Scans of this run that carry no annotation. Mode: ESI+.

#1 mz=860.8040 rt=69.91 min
[150.8711,5]
[152.1096,5]
[160.1660,4]
[184.0729,100]
[185.0759,15]
[283.0179,29]
[426.4675,5]
[480.0307,5]
[653.1287,5]
[762.1867,5]

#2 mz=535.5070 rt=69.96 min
[219.1576,21]
[225.1458,24]
[237.1968,37]
[255.2487,28]
[281.1577,89]
[289.2658,56]
[307.2861,100]
[503.1111,45]
[519.1784,86]
[527.4676,23]

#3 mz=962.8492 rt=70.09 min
[617.7297,15]
[626.6608,8]
[631.6317,5]
[651.6882,6]
[652.6580,8]
[679.5916,9]
[680.7186,22]
[681.7483,6]
[945.9437,22]
[962.8602,100]

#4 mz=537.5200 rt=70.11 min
[155.0864,15]
[225.1922,26]
[263.2332,13]
[281.2050,62]
[282.1580,21]
[504.1281,40]
[505.2391,14]
[519.3406,19]
[520.1870,100]
[521.1390,31]

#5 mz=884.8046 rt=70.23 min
[184.0732,100]
[283.0178,10]
[578.5231,15]
[579.5281,8]
[580.5362,12]
[599.5042,9]
[600.5015,16]
[606.5524,16]
[627.5317,13]
[628.5360,18]

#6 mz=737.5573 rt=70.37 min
[184.1060,21]
[186.0275,14]
[263.3185,100]
[455.4743,13]
[475.4235,24]
[601.6629,33]
[639.9274,18]
[677.6981,16]
[719.4624,37]
[720.8590,13]

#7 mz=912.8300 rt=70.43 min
[283.0355,35]
[626.6802,17]
[627.6546,47]
[628.6035,70]
[629.7524,48]
[630.6197,56]
[651.6440,18]
[652.6423,100]
[894.7653,25]
[895.9302,60]

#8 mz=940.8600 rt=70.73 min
[591.5649,10]
[592.5814,14]
[593.6251,16]
[613.6661,13]
[640.6522,8]
[655.7247,15]
[656.7238,35]
[659.7151,15]
[922.9773,43]
[923.9468,100]

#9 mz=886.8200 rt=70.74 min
[184.0730,100]
[236.0314,10]
[283.0183,84]
[284.0220,7]
[579.5208,8]
[580.5242,9]
[596.5476,7]
[602.5074,8]
[604.5320,16]
[630.5436,8]

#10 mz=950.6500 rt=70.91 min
[557.7374,34]
[558.7582,100]
[575.6810,18]
[576.6519,99]
[605.6725,29]
[640.5818,15]
[651.6307,22]
[666.5829,17]
[932.4631,13]
[933.9493,36]

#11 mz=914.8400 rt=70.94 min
[283.0532,41]
[566.8345,20]
[587.7210,22]
[607.7021,17]
[629.6411,24]
[630.6537,38]
[631.5436,22]
[654.6721,32]
[896.8515,93]
[897.9864,100]

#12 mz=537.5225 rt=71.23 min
[141.1263,19]
[155.0880,24]
[169.1675,19]
[225.1930,44]
[239.2141,17]
[263.2895,21]
[281.2456,100]
[297.2598,29]
[520.2065,39]
[521.1678,17]

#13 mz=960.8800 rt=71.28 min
[577.5700,18]
[604.5946,39]
[605.6102,37]
[633.6349,22]
[659.6879,27]
[660.6764,73]
[661.6758,100]
[687.6949,21]
[689.7287,19]
[943.9238,75]

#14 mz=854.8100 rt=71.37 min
[524.5128,1]
[551.5624,27]
[552.5545,76]
[553.5471,60]
[579.5964,31]
[580.5813,100]
[581.5570,88]
[582.3400,1]
[608.6004,4]
[609.6118,3]

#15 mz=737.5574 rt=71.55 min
[184.0503,12]
[263.2368,100]
[443.4500,11]
[475.3326,9]
[601.5620,27]
[681.6104,10]
[691.5908,13]
[719.0408,13]
[719.7116,45]
[720.6324,21]

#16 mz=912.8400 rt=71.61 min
[283.0075,14]
[600.6610,11]
[602.5941,20]
[627.6303,47]
[628.6203,100]
[629.5951,18]
[630.6219,43]
[652.5984,25]
[655.6811,23]
[656.7350,50]

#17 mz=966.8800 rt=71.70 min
[619.6768,23]
[620.7366,11]
[621.6546,7]
[653.5328,6]
[709.6444,6]
[710.7684,7]
[881.7487,17]
[908.5761,7]
[948.7616,8]
[949.9620,100]

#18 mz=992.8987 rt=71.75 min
[627.7223,7]
[635.7361,8]
[645.6404,42]
[663.8283,25]
[693.5953,13]
[735.6492,5]
[910.6819,7]
[975.2756,10]
[975.9426,100]
[987.8226,8]

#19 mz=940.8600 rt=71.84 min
[591.6705,23]
[594.6964,26]
[595.6631,33]
[619.7662,11]
[627.5830,17]
[655.6869,15]
[657.6583,12]
[905.9313,17]
[922.7941,38]
[923.8936,100]

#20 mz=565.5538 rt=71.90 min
[141.1713,24]
[183.1687,21]
[239.1993,29]
[253.3084,30]
[281.2489,49]
[291.2757,22]
[297.3578,23]
[309.3608,100]
[547.4612,22]
[565.5612,48]

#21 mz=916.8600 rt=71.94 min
[579.6024,34]
[603.7078,49]
[615.6091,59]
[617.5583,37]
[633.5628,26]
[657.0240,37]
[660.8379,35]
[780.8199,39]
[898.7311,100]
[899.8292,98]

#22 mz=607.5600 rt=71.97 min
[137.1006,14]
[239.2439,22]
[249.2729,21]
[265.2513,27]
[266.2787,33]
[267.2712,88]
[295.3163,17]
[495.4008,10]
[551.3951,100]
[598.7531,9]

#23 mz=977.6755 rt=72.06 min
[340.0396,10]
[403.3985,4]
[585.7538,100]
[603.7024,99]
[625.7513,4]
[695.7100,8]
[697.8017,3]
[721.6933,4]
[960.3052,5]
[960.9440,5]

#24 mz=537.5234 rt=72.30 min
[141.1867,12]
[225.1767,26]
[263.3047,15]
[281.2468,100]
[282.0305,17]
[297.2612,29]
[504.1759,30]
[519.5522,37]
[520.2150,86]
[521.1808,17]

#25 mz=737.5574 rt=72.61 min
[263.2963,100]
[369.3889,39]
[425.4388,31]
[475.3754,52]
[601.4869,16]
[701.5245,17]
[711.6249,20]
[719.5897,43]
[720.6646,32]
[728.8668,16]

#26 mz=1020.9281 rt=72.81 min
[651.6450,6]
[653.6843,4]
[663.7776,15]
[673.7510,31]
[719.9437,7]
[721.8318,19]
[935.8116,7]
[961.8767,5]
[1002.7749,6]
[1004.0701,100]

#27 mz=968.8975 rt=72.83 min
[619.7426,18]
[627.7397,9]
[640.2635,8]
[647.8074,9]
[685.6867,12]
[686.6031,13]
[701.8260,8]
[950.9752,21]
[951.9487,60]
[968.8889,100]

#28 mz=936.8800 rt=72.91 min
[552.5490,35]
[578.6127,38]
[579.5569,34]
[634.6754,45]
[635.6411,61]
[636.7199,50]
[637.6685,67]
[662.6619,78]
[663.6674,100]
[919.8783,30]

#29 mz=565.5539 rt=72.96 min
[123.1412,15]
[127.1372,17]
[155.1857,20]
[169.1962,20]
[197.2365,25]
[239.2402,36]
[253.2815,31]
[309.3412,100]
[547.5641,71]
[548.4727,24]

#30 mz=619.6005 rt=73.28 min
[219.2542,10]
[233.2944,10]
[247.2765,9]
[297.3569,15]
[337.3668,9]
[345.3420,54]
[363.3649,100]
[373.4193,25]
[391.4124,55]
[602.1529,43]

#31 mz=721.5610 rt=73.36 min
[184.0956,100]
[184.8913,18]
[389.4572,13]
[518.3026,12]
[595.4775,53]
[597.5140,15]
[606.4127,82]
[661.6071,55]
[703.7549,24]
[704.6671,85]

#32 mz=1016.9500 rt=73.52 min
[603.6859,21]
[604.5916,46]
[605.6085,40]
[633.6424,15]
[688.6784,15]
[714.7431,17]
[715.8073,41]
[716.7471,71]
[717.7637,100]
[1000.0103,56]

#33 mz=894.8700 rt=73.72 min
[551.5773,26]
[565.5242,45]
[579.5914,20]
[593.5629,91]
[607.6832,76]
[620.6944,14]
[621.7113,100]
[635.6194,29]
[649.7192,16]
[877.8805,21]

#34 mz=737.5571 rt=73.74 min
[213.2534,19]
[263.2079,100]
[369.3283,23]
[425.5193,26]
[451.5199,23]
[519.4788,18]
[601.6950,19]
[663.5781,31]
[719.8307,39]
[720.7565,20]

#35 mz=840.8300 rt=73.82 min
[236.0891,17]
[566.7497,24]
[567.7228,53]
[655.6207,100]
[677.7904,14]
[756.7625,23]
[781.6844,45]
[782.7314,13]
[822.8694,19]
[823.8344,27]

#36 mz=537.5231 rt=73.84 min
[155.0734,9]
[225.2053,18]
[239.1711,11]
[263.2811,11]
[281.1732,58]
[282.0490,17]
[297.3150,12]
[504.1091,18]
[520.0273,100]
[521.1780,14]

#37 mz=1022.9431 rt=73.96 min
[675.8013,47]
[676.8627,8]
[677.8142,6]
[692.9236,8]
[735.7316,6]
[738.8757,12]
[749.8047,7]
[766.8470,6]
[823.8787,7]
[1005.9655,100]

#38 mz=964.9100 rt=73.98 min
[577.6080,29]
[578.5780,78]
[579.5933,71]
[662.7075,25]
[663.7162,43]
[664.7133,65]
[665.7224,76]
[690.7330,71]
[691.7421,100]
[947.9733,28]

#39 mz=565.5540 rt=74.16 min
[155.1833,21]
[169.1786,25]
[239.1627,31]
[253.2828,27]
[281.2717,74]
[291.3562,22]
[309.3557,95]
[547.5839,35]
[548.4962,40]
[565.5585,100]

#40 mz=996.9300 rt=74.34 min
[311.2917,4]
[649.7379,31]
[651.7193,9]
[710.8242,4]
[723.8738,18]
[741.0484,6]
[911.7700,24]
[978.5388,6]
[979.1729,6]
[980.0612,100]

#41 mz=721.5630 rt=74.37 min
[184.0461,77]
[595.4167,73]
[597.6469,29]
[606.4419,100]
[639.0878,9]
[661.5635,71]
[662.2454,9]
[686.7862,8]
[703.8246,64]
[704.6215,43]

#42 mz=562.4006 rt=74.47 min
[261.2925,23]
[279.2613,22]
[424.6559,25]
[436.3981,24]
[475.2977,21]
[526.7103,26]
[535.2327,28]
[544.5511,100]
[545.4473,60]
[553.9411,34]

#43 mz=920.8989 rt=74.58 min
[287.0117,17]
[575.6323,16]
[647.6315,25]
[649.7752,23]
[664.7035,21]
[861.0569,15]
[861.6864,25]
[903.0151,32]
[903.8135,63]
[920.9052,100]

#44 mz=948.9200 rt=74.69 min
[311.1714,32]
[603.7245,48]
[629.5118,36]
[647.6885,50]
[649.6115,48]
[661.7130,30]
[664.8026,41]
[689.6965,29]
[931.0034,31]
[931.8424,100]

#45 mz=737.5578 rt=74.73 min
[425.4838,39]
[451.5203,55]
[455.3196,34]
[475.3874,75]
[601.8245,51]
[613.6774,38]
[663.5924,85]
[686.0820,34]
[709.4638,33]
[719.6174,100]

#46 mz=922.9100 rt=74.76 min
[537.5781,16]
[551.5983,41]
[577.5342,29]
[593.5463,17]
[621.6883,20]
[649.6453,100]
[651.3689,8]
[663.7746,19]
[904.6954,17]
[905.7208,30]

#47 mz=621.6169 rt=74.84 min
[155.1966,41]
[169.1443,74]
[183.1933,97]
[197.2025,45]
[211.2312,94]
[239.3015,85]
[281.3121,70]
[297.3624,81]
[309.3593,100]
[603.5121,53]

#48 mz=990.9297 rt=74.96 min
[577.5837,81]
[578.3914,2]
[579.6111,4]
[605.6058,54]
[663.7178,18]
[689.7057,43]
[691.7337,100]
[692.3725,3]
[717.7454,82]
[973.9886,12]

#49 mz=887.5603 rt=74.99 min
[282.9672,76]
[341.3750,7]
[343.2842,7]
[602.6377,9]
[605.7195,35]
[627.6578,100]
[631.5194,3]
[645.5587,5]
[868.9410,5]
[869.8815,5]

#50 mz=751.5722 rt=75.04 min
[362.2981,22]
[364.3024,100]
[365.3081,54]
[387.3551,23]
[388.3909,47]
[390.4374,89]
[391.3602,85]
[664.6491,24]
[733.6072,100]
[734.5483,29]

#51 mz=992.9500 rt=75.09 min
[578.5713,65]
[579.6135,41]
[606.6632,66]
[607.6047,58]
[690.7092,58]
[691.7409,100]
[692.7263,71]
[693.7357,96]
[718.7546,44]
[719.7773,65]

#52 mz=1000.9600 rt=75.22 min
[676.7933,30]
[701.6838,44]
[718.0494,30]
[718.6809,29]
[727.8069,30]
[833.9554,35]
[964.8070,33]
[982.8337,42]
[983.4819,100]
[984.1867,29]

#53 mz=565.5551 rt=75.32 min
[155.1267,24]
[169.1821,37]
[239.2215,22]
[253.2074,38]
[281.2128,29]
[291.2426,27]
[297.3451,30]
[309.2968,100]
[547.6360,40]
[548.4800,22]

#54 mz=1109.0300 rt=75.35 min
[833.8303,11]
[834.8569,51]
[835.8475,100]
[836.5301,2]
[863.5760,2]
[1091.6980,1]

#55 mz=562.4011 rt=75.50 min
[149.0683,19]
[278.1729,24]
[280.2190,46]
[307.2854,35]
[426.9478,20]
[502.9752,43]
[527.5552,19]
[544.6144,94]
[545.3470,100]
[553.5944,28]

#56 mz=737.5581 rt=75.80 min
[155.0351,13]
[263.2517,100]
[475.4563,38]
[583.6192,18]
[601.5410,46]
[607.6153,13]
[663.4619,35]
[664.7088,22]
[677.7151,14]
[719.6750,48]

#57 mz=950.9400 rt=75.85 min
[551.6068,53]
[565.6467,14]
[605.7042,10]
[649.7740,17]
[651.6792,5]
[663.7065,13]
[677.6926,100]
[678.7841,5]
[691.7709,11]
[933.8940,17]

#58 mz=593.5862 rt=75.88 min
[183.2355,40]
[197.1983,21]
[253.2796,33]
[281.2849,23]
[291.2836,21]
[309.2956,100]
[575.5194,37]
[576.4810,27]
[584.9093,76]
[585.6281,36]

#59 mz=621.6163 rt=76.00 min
[155.1738,28]
[169.1950,23]
[183.1982,25]
[197.2361,19]
[239.2188,42]
[297.3371,49]
[309.3724,35]
[365.3741,100]
[565.4328,12]
[604.4848,15]

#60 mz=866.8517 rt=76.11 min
[463.3424,28]
[510.3424,33]
[565.6243,37]
[579.6458,47]
[593.7255,54]
[607.7218,36]
[781.5918,24]
[782.6239,100]
[848.6140,39]
[849.7218,45]

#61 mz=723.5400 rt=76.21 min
[249.2788,14]
[364.3453,10]
[365.3624,18]
[597.4264,7]
[599.5710,100]
[625.5603,11]
[662.5999,7]
[664.4874,21]
[705.6421,17]
[706.5656,9]

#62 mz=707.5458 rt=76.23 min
[184.0371,100]
[185.1220,33]
[561.6052,10]
[580.5870,9]
[581.4744,17]
[583.6594,8]
[592.4499,13]
[651.5936,10]
[689.3701,15]
[690.3932,14]

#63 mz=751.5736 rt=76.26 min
[361.3206,23]
[364.3763,90]
[365.2593,76]
[387.3535,28]
[388.3780,46]
[390.3586,100]
[391.3513,63]
[393.3517,21]
[627.5757,44]
[733.5571,50]

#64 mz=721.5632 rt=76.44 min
[184.0912,63]
[363.3523,10]
[595.3681,88]
[597.6483,25]
[605.9343,24]
[606.5932,100]
[661.6378,62]
[703.0758,9]
[703.7978,27]
[704.6656,29]

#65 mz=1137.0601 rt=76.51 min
[833.9496,5]
[834.8627,20]
[835.8584,33]
[836.5518,2]
[861.8755,11]
[862.9047,68]
[863.9022,100]
[864.9826,2]

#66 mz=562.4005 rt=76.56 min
[351.1754,10]
[406.8306,9]
[448.3282,10]
[475.1555,10]
[479.8679,15]
[506.7014,19]
[526.5881,22]
[527.5087,12]
[544.4811,100]
[545.5503,46]

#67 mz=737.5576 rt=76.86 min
[184.1471,13]
[263.3224,100]
[303.3706,14]
[475.4625,21]
[601.5552,24]
[663.5892,21]
[664.6136,14]
[677.6946,15]
[719.2659,30]
[720.3021,27]

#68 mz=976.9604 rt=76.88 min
[577.6212,50]
[627.5511,46]
[629.7578,30]
[677.8329,76]
[703.7726,63]
[859.8040,34]
[920.6545,46]
[959.8571,61]
[966.6039,46]
[976.9529,100]

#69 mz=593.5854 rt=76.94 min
[169.1807,46]
[197.2099,35]
[309.3863,70]
[319.3325,38]
[337.3360,47]
[537.4340,33]
[575.6953,56]
[576.4340,58]
[584.9417,100]
[585.6309,83]

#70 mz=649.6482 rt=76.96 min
[141.1581,21]
[155.1800,16]
[197.2533,29]
[239.2779,57]
[253.2958,41]
[339.3618,30]
[562.6089,17]
[593.3575,56]
[631.5646,100]
[632.4672,39]

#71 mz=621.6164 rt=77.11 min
[155.1278,39]
[183.1910,28]
[253.1461,26]
[283.1493,22]
[309.3607,35]
[325.3480,43]
[337.3700,67]
[585.5646,27]
[603.4958,100]
[604.6132,44]

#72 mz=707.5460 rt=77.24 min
[184.0194,100]
[185.0699,20]
[383.7025,5]
[451.3023,5]
[581.2141,12]
[581.8685,5]
[583.5832,5]
[606.6263,8]
[647.5813,7]
[689.4058,13]

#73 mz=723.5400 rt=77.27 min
[359.3181,10]
[360.3513,7]
[385.9798,7]
[599.5406,100]
[607.7129,7]
[625.7408,9]
[663.3801,11]
[664.5369,29]
[705.7492,11]
[706.5749,27]

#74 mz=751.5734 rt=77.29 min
[360.4030,29]
[364.3752,100]
[365.2540,91]
[387.3480,63]
[388.4379,41]
[390.3811,86]
[391.4119,63]
[392.3412,33]
[610.6702,61]
[733.6817,76]

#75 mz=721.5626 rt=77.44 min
[184.0447,31]
[469.3386,16]
[595.4384,100]
[597.6696,19]
[606.4867,74]
[623.7870,13]
[637.5353,10]
[661.5480,46]
[703.8985,31]
[704.6375,51]

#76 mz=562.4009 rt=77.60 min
[324.2867,19]
[366.1824,21]
[428.5239,22]
[467.4295,18]
[490.9249,17]
[502.3760,19]
[509.2036,21]
[544.5524,100]
[545.3146,32]
[547.4548,17]

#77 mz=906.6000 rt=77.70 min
[286.9177,26]
[307.0167,18]
[604.8766,34]
[605.6269,100]
[607.6835,20]
[619.6716,18]
[624.4039,25]
[646.5166,32]
[821.6454,77]
[889.8407,59]

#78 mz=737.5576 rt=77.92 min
[185.1997,11]
[263.2151,100]
[301.3552,14]
[475.4212,15]
[519.4095,17]
[611.5015,13]
[613.7941,11]
[663.5992,39]
[679.6783,9]
[719.8186,37]

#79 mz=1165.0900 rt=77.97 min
[835.9509,2]
[861.8280,10]
[862.8721,54]
[863.9477,85]
[889.9269,5]
[890.9099,60]
[891.9094,100]
[893.0654,3]
[1147.2653,1]

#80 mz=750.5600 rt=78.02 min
[184.1781,6]
[359.3414,7]
[361.3690,15]
[364.2539,100]
[365.2803,8]
[387.2902,57]
[390.2883,67]
[392.1317,19]
[609.5539,18]
[732.6000,34]

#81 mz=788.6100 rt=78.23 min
[184.0315,100]
[185.0240,5]
[603.6407,66]
[607.5227,4]
[647.6659,8]
[729.6636,12]
[745.6958,4]
[770.0311,4]
[770.7096,8]
[771.6118,7]

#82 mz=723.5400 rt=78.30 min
[249.3010,5]
[359.1929,8]
[364.3009,9]
[365.3122,10]
[467.1951,6]
[577.6896,9]
[599.5571,100]
[625.7332,17]
[664.5728,19]
[705.7153,25]

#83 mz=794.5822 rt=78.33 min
[184.0186,70]
[495.5179,23]
[521.4911,58]
[523.5461,97]
[535.4608,36]
[549.5628,84]
[551.5875,20]
[653.5844,100]
[735.6293,40]
[777.6441,24]

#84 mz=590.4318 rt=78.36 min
[163.0787,3]
[308.2074,4]
[309.2470,4]
[319.2271,4]
[447.2878,3]
[474.5799,3]
[530.4138,8]
[572.3746,16]
[573.3983,100]
[581.4227,3]

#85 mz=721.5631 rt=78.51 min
[184.0741,43]
[185.0210,12]
[469.2382,14]
[595.3964,81]
[596.2833,7]
[597.6075,43]
[606.5570,100]
[661.5683,51]
[703.6400,22]
[704.5248,77]

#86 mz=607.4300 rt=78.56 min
[265.2902,15]
[266.2490,19]
[267.2784,14]
[268.3369,6]
[322.2264,5]
[495.2531,11]
[532.6663,5]
[551.3416,100]
[589.5312,5]
[598.8317,11]

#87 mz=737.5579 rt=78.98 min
[263.2391,100]
[265.2852,18]
[455.4364,13]
[475.3919,16]
[601.6175,36]
[607.0801,12]
[613.7442,18]
[625.6581,19]
[663.6816,33]
[719.8582,18]

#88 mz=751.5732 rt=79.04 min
[361.2877,23]
[364.3443,83]
[365.2919,69]
[387.2943,34]
[388.3408,81]
[390.3405,79]
[391.3436,72]
[393.3932,37]
[733.6849,100]
[751.5838,60]

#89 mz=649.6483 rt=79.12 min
[184.1293,58]
[197.2063,53]
[225.2220,52]
[239.2536,46]
[340.1581,59]
[393.4419,55]
[604.5140,50]
[613.6248,48]
[631.4932,100]
[632.6647,92]

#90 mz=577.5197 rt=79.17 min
[149.1539,10]
[165.1327,7]
[237.2585,8]
[239.1641,39]
[247.2755,14]
[265.2040,74]
[321.3071,22]
[341.3618,7]
[503.5378,11]
[577.5128,100]

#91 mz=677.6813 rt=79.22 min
[183.1957,31]
[197.2068,32]
[267.3224,47]
[337.3240,69]
[375.4499,84]
[617.5451,100]
[621.5256,70]
[659.7714,35]
[660.5474,86]
[661.6595,31]

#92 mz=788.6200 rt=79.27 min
[184.0450,100]
[184.8941,4]
[545.5688,6]
[603.6074,56]
[647.7371,8]
[729.6217,21]
[739.0103,4]
[745.7303,7]
[770.4250,6]
[771.6510,13]

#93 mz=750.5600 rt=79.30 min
[359.3523,8]
[361.3373,23]
[364.2628,100]
[386.4089,6]
[387.2712,52]
[390.2812,85]
[392.3431,34]
[609.5793,23]
[707.7104,10]
[732.6027,62]

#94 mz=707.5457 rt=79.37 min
[184.0596,100]
[185.0751,34]
[186.1198,10]
[399.3287,12]
[581.4122,21]
[592.5760,12]
[606.5478,11]
[647.5474,9]
[689.6215,34]
[690.4012,20]

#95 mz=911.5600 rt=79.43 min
[282.9671,38]
[284.0965,2]
[509.2938,2]
[627.5047,4]
[629.6761,20]
[649.5742,7]
[650.7672,13]
[651.6110,100]
[669.6583,5]
[893.8576,4]

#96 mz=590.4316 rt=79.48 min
[255.1747,3]
[277.1747,3]
[291.1564,4]
[319.2478,2]
[354.3476,2]
[459.0238,4]
[530.4089,4]
[555.6076,2]
[572.7778,20]
[573.5335,100]

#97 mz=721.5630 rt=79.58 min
[184.0990,41]
[185.0423,9]
[469.2384,7]
[569.5272,7]
[595.3094,73]
[597.6455,13]
[606.4574,100]
[661.4957,48]
[703.0700,10]
[704.6522,28]

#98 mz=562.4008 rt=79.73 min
[281.3082,23]
[363.4196,25]
[404.4257,32]
[426.2077,43]
[437.4390,24]
[502.2784,59]
[516.2104,43]
[544.4052,72]
[545.3826,100]
[549.2688,24]

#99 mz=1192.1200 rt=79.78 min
[862.0214,1]
[863.0016,2]
[889.9277,34]
[890.9033,100]
[891.9359,2]
[918.1993,14]
[918.9622,42]
[919.7754,1]

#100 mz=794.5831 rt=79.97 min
[95.0848,3]
[121.1017,3]
[132.1380,4]
[184.0730,100]
[198.9745,10]
[523.4631,6]
[535.4812,3]
[549.4785,2]
[567.3038,2]
[685.2631,2]

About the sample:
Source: Homo sapiens
Mass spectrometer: LTQ Orbitrap Velos
Preparation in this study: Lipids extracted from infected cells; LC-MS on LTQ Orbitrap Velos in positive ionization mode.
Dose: MOI 5
Material: cells
Strain: 2B4
Time: 12 h post-infection
Treatment: icSARS-CoV delta ORF6 mutant infection
Method: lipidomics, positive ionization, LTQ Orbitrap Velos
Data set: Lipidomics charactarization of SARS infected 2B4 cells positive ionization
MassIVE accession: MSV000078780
